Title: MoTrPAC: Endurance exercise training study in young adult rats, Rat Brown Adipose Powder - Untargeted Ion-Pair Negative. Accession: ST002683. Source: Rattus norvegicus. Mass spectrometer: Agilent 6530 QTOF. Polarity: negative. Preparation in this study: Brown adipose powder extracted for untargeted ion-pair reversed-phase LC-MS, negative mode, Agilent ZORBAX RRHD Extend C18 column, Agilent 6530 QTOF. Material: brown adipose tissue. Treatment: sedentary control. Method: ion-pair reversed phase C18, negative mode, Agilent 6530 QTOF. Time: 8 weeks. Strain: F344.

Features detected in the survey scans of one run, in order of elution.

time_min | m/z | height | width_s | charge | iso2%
10.56 | 1053.168 | 2.5e3 | 5 | - | -
10.56 | 503.123 | 2.4e3 | 5 | 1 | -
10.56 | 443.064 | 2.3e3 | 5 | - | -
10.56 | 1047.150 | 2.3e3 | 4 | 1 | -
10.56 | 527.045 | 2.2e3 | 6 | - | -
10.56 | 1166.359 | 2.1e3 | 4 | - | -
10.57 | 486.876 | 9.8e3 | 9 | - | -
10.57 | 401.899 | 8.8e3 | 9 | - | -
10.57 | 656.832 | 6.6e3 | 10 | - | -
10.57 | 770.022 | 5.5e3 | 6 | 1 | -
10.57 | 594.050 | 3.6e3 | 6 | - | -
10.57 | 679.028 | 2.6e3 | 7 | - | -
10.57 | 764.007 | 2.5e3 | 5 | 1 | -
10.57 | 594.117 | 2.1e3 | 6 | - | -
10.57 | 143.087 | 2.1e3 | 3 | - | -
10.59 | 571.854 | 8.6e3 | 10 | - | -
10.59 | 316.921 | 7.2e3 | 11 | - | -
10.59 | 741.809 | 6.1e3 | 10 | - | -
10.59 | 527.970 | 4.0e3 | 13 | - | -
10.59 | 550.083 | 3.5e3 | 4 | - | -
10.59 | 720.038 | 2.8e3 | 4 | - | -
10.59 | 565.837 | 2.6e3 | 17 | - | -
10.59 | 612.947 | 2.6e3 | 11 | - | -
10.59 | 735.792 | 2.2e3 | 14 | - | -
10.59 | 933.961 | 2.1e3 | 7 | 1 | -
10.59 | 634.931 | 2.0e3 | 13 | - | -
10.61 | 465.106 | 3.7e3 | 5 | - | -
10.61 | 395.882 | 2.6e3 | 28 | - | -
10.61 | 432.127 | 2.3e3 | 4 | - | -
10.64 | 962.901 | 6.9e3 | 6 | - | -
10.64 | 1047.878 | 5.0e3 | 5 | 1 | -
10.64 | 956.885 | 2.2e3 | 5 | - | -
10.64 | 720.963 | 2.2e3 | 5 | - | -
10.64 | 1041.859 | 2.2e3 | 5 | - | -
10.66 | 1159.062 | 5.3e3 | 4 | - | -
10.66 | 701.951 | 4.7e3 | 5 | 1 | -
10.66 | 782.134 | 4.4e3 | 7 | 1 | -
10.66 | 786.928 | 3.5e3 | 6 | 1 | -
10.66 | 1132.856 | 3.3e3 | 5 | - | -
10.66 | 871.908 | 2.9e3 | 5 | - | -
